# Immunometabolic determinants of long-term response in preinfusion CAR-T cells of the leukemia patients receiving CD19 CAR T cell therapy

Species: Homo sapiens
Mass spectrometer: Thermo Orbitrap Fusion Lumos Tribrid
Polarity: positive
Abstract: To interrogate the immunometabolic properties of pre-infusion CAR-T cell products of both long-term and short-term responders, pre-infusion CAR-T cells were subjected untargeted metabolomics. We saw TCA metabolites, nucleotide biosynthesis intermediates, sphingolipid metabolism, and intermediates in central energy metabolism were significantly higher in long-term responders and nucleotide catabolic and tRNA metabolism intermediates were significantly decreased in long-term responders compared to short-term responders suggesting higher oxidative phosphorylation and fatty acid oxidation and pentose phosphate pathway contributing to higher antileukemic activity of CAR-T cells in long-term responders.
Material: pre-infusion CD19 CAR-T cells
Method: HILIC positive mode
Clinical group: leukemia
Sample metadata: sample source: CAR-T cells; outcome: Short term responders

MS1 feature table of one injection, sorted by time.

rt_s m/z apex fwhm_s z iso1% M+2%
77 96.0807 1.4e5 123 - - -
77 256.1303 1.3e5 5 - - -
77 168.1131 1.0e5 18 - - -
77 126.0914 1.0e5 18 - - -
77 206.1399 9.8e4 3 - - -
77 202.1085 1.0e6 6 - - -
77 95.0603 1.0e6 4 - - -
77 136.0869 7.1e5 5 - - -
77 151.0977 6.4e5 5 - - -
77 161.0821 5.8e5 4 - - -
77 149.0822 5.5e5 4 - - -
77 101.0345 5.0e5 5 - - -
77 139.0865 4.8e5 5 - - -
77 137.0821 4.7e5 5 - - -
77 126.0661 4.6e5 5 - - -
77 138.1025 4.4e5 7 - - -
77 179.0928 4.2e5 3 - - -
77 190.1088 4.1e5 5 - - -
77 188.0931 4.0e5 14 - - -
77 96.0681 3.8e5 5 - - -
77 165.1133 3.7e5 5 - - -
77 177.1134 3.2e5 4 - - -
77 193.1084 3.0e5 4 - - -
77 175.0978 3.0e5 4 - - -
77 148.0869 2.8e5 5 - - -
77 176.0931 2.7e5 7 - - -
77 121.0635 2.6e5 4 - - -
77 204.1243 2.5e5 5 - - -
77 229.1197 2.4e5 3 - - -
77 200.0930 2.4e5 3 - - -
77 125.0839 2.0e5 4 - - -
77 150.1025 2.0e5 6 - - -
77 184.1082 1.8e5 7 - - -
77 108.0556 1.6e5 4 - - -
77 206.1037 1.6e5 3 - - -
77 215.1037 1.5e5 6 - - -
77 176.1061 1.4e5 6 - - -
77 182.0925 1.4e5 5 - - -
77 156.0768 1.3e5 9 - - -
77 123.0664 1.3e5 3 - - -
77 139.0977 1.2e5 5 - - -
77 103.0502 1.2e5 5 - - -
77 191.0926 1.1e5 5 - - -
77 228.1240 1.1e5 16 - - -
77 208.1192 1.0e5 3 - - -
77 142.0611 1.0e5 8 - - -
77 268.1309 1.0e5 3 - - -
77 218.1401 9.7e4 3 - - -
78 126.1025 7.2e5 5 - - -
78 112.0869 7.2e5 6 - - -
78 145.0972 6.6e5 3 - - -
78 119.0815 5.8e5 4 - - -
78 99.0916 5.2e5 62 - - -
78 86.0838 4.9e5 8 - - -
78 115.0501 4.9e5 7 - - -
78 103.0866 3.9e5 22 - - -
78 153.1135 3.7e5 6 - - -
78 128.0818 3.2e5 4 - - -
78 142.0975 3.1e5 7 - - -
78 158.0924 3.0e5 9 - - -
78 84.0556 2.8e5 4 - - -
78 192.1243 2.6e5 6 - - -
78 128.1182 2.3e5 8 - - -
78 290.1600 2.0e5 50 - - -
78 183.0878 1.7e5 5 - - -
78 84.0443 1.6e5 9 - - -
78 330.2641 1.3e5 4 - - -
78 167.1292 1.1e5 7 - - -
78 164.0930 1.1e5 6 - - -
78 126.0549 1.0e5 24 - - -
78 168.0767 1.0e5 4 - - -
78 140.1181 9.7e4 12 - - -
79 97.0647 3.3e5 12 - - -
79 94.0651 2.1e5 66 - - -
79 196.1445 9.7e4 8 - - -
79 138.0912 8.8e5 4 - - -
79 115.0865 8.3e5 4 - - -
80 338.1455 1.2e5 34 - - -
80 125.0959 9.9e4 25 - - -
80 242.1752 1.2e5 17 - - -
80 227.1755 9.8e4 15 - - -
80 228.1594 9.8e4 12 - - -
81 368.3158 1.2e5 13 - - -
82 123.0595 2.1e5 4 - - -
82 302.1965 9.7e4 10 - - -
83 256.1303 1.1e5 6 - - -
83 167.0814 9.7e4 9 - - -
83 114.0913 8.9e5 15 - - -
83 124.0523 6.2e5 7 - - -
83 102.0549 1.3e5 30 - - -
84 115.0865 9.3e5 7 - - -
84 139.1229 9.1e5 14 - - -
84 214.1437 5.0e5 15 - - -
84 136.1120 3.5e5 19 - - -
84 265.1629 3.0e5 19 - - -
84 196.1332 2.9e5 11 - - -
84 228.1960 2.9e5 15 - - -
84 128.1069 1.9e5 18 - - -
84 202.0888 1.7e5 3 - - -
84 208.1696 1.6e5 12 - - -
84 254.1750 1.5e5 9 - - -
84 180.1384 1.5e5 14 - - -
84 415.1533 1.5e5 62 - - -
84 186.1489 1.5e5 4 - - -
84 336.2018 1.4e5 18 - - -
84 214.1801 1.3e5 18 - - -
84 169.0018 1.3e5 11 - - -
84 99.0440 1.3e5 73 - - -
84 139.1117 1.3e5 112 - - -
84 202.2109 1.2e5 9 - - -
84 234.1490 1.2e5 31 - - -
84 134.0811 1.2e5 7 - - -
84 80.0205 1.1e5 16 - - -
84 151.1229 1.0e5 5 - - -
85 212.1281 2.1e5 15 - - -
86 144.0768 5.3e5 18 - - -
86 71.0603 1.2e5 15 - - -
88 113.1072 1.0e6 5 - - -
88 124.0523 8.1e5 5 - - -
88 230.2480 1.2e5 32 - - -
88 75.0552 1.1e5 5 - - -
89 100.0631 2.9e5 5 - - -
90 247.9806 2.0e5 14 - - -
90 246.2429 1.5e5 18 - - -
90 359.1248 1.0e5 19 - - -
90 115.0865 8.2e5 2 - - -
90 226.1803 6.8e5 10 1 21 -
90 123.0802 6.6e5 8 - - -
91 136.0869 1.1e6 2 - - -
91 149.0822 9.6e5 2 - - -
91 161.0821 9.3e5 2 - - -
91 80.0494 8.4e5 19 - - -
91 151.0977 8.1e5 2 - - -
91 179.0928 8.0e5 2 - - -
91 137.0822 7.2e5 2 - - -
91 138.1025 6.4e5 2 - - -
91 175.0979 5.9e5 3 - - -
91 190.1088 5.8e5 2 - - -
91 134.0712 5.4e5 5 - - -
91 165.1134 4.9e5 5 - - -
91 121.0635 4.8e5 5 - - -
91 96.0556 4.6e5 5 - - -
91 204.1242 4.5e5 2 - - -
91 177.1134 4.3e5 3 - - -
91 148.0870 4.1e5 2 - - -
91 188.0931 4.1e5 2 - - -
91 166.0975 4.0e5 5 - - -
91 119.0815 4.0e5 6 - - -
91 200.0930 3.9e5 4 - - -
91 120.0557 3.7e5 2 - - -
91 192.1245 3.5e5 2 - - -
91 217.1196 3.3e5 6 - - -
91 150.1026 3.3e5 3 - - -
91 125.0839 3.3e5 4 - - -
91 181.1084 3.2e5 3 - - -
91 189.1135 3.0e5 5 - - -
91 216.1240 2.9e5 7 - - -
91 154.0975 2.8e5 5 - - -
91 220.1194 2.5e5 6 - - -
91 142.0975 2.4e5 2 - - -
91 214.1085 2.3e5 14 - - -
91 135.0664 2.0e5 7 - - -
91 241.1193 2.0e5 4 - - -
91 206.1036 1.9e5 15 - - -
91 183.0877 1.9e5 8 - - -
91 176.1058 1.8e5 7 - - -
91 215.1038 1.7e5 8 - - -
91 164.1181 1.6e5 6 - - -
91 82.0651 1.4e5 20 - - -
91 203.1036 1.3e5 12 - - -
91 262.1297 1.2e5 7 - - -
92 123.0600 5.3e5 9 - - -
92 289.2569 1.3e5 15 - - -
92 358.2276 1.3e5 15 - - -
92 115.0865 7.9e5 5 - - -
92 244.1908 4.7e5 32 - - -
92 123.0580 3.9e5 3 - - -
92 97.0647 3.3e5 10 - - -
92 216.1343 1.6e5 17 - - -
92 198.1853 1.4e5 7 - - -
92 705.5825 1.3e5 6 - - -
92 295.1906 1.0e5 15 - - -
92 664.4570 9.8e4 6 - - -
92 201.9758 9.7e4 13 - - -
93 75.0997 8.9e5 3 - - -
93 100.0505 1.9e5 16 - - -
93 103.0502 1.5e5 13 - - -
93 394.1539 1.4e5 43 - - -
93 272.0949 1.2e5 6 - - -
93 168.0767 1.1e5 13 - - -
93 438.3791 1.1e5 15 - - -
93 257.1274 9.9e4 14 - - -
94 74.0996 1.9e5 5 - - -
95 138.0913 8.6e5 32 - - -
95 272.1856 9.7e4 3 - - -
95 289.0072 4.7e5 15 - - -
95 211.1329 1.3e5 25 - - -
95 265.9911 1.2e5 15 - - -
95 228.1595 1.0e5 61 - - -
96 139.1229 7.9e5 17 - - -
